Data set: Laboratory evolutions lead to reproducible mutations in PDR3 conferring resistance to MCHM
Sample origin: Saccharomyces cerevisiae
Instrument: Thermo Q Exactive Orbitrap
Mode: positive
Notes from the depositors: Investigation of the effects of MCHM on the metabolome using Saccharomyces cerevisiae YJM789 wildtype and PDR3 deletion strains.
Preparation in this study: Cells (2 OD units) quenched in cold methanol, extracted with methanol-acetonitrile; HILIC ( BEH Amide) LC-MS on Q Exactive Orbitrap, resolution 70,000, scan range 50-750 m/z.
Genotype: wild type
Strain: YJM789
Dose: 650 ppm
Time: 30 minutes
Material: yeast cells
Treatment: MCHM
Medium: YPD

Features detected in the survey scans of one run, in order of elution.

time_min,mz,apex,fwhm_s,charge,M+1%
2.24,388.183,2.9e6,5,1,16
2.24,367.136,2.0e6,4,-,-
2.24,278.099,1.4e6,3,-,-
2.24,492.194,1.2e6,3,-,-
2.24,608.779,1.2e6,3,2,72
2.24,573.267,8.0e5,3,2,57
2.24,331.162,7.5e5,4,-,-
2.24,260.124,5.8e5,3,-,-
2.24,484.246,5.2e5,3,-,-
2.24,602.260,4.8e5,3,-,-
2.24,490.215,4.5e5,3,-,-
2.24,500.243,4.5e5,5,-,-
2.24,307.151,3.6e5,3,-,-
2.24,635.278,3.0e5,5,-,-
2.24,309.130,2.6e5,4,-,-
2.24,329.219,2.2e5,4,-,-
2.24,408.369,9.9e4,5,-,-
2.26,402.199,3.1e6,3,-,-
2.26,261.120,2.5e6,6,1,11
2.26,532.773,2.3e6,4,2,58
2.26,486.727,9.8e5,3,-,-
2.26,503.210,7.3e5,5,1,22
2.26,600.262,7.0e5,4,-,-
2.26,458.188,6.8e5,4,-,-
2.26,459.220,6.7e5,3,-,-
2.26,329.194,6.3e5,4,-,-
2.26,415.194,6.2e5,4,-,-
2.26,559.286,5.9e5,4,2,61
2.26,349.136,5.9e5,6,-,-
2.26,553.286,3.7e5,3,-,-
2.26,259.140,3.0e5,5,-,-
2.26,322.125,1.7e5,3,-,-
2.27,669.321,2.2e6,3,1,36
2.27,521.221,1.9e6,3,-,-
2.27,445.204,1.6e6,3,1,14
2.27,599.279,1.5e6,3,-,-
2.27,277.140,1.3e6,4,-,-
2.27,259.129,1.1e6,4,-,-
2.27,502.245,1.1e6,5,1,25
2.27,588.805,9.1e5,4,-,-
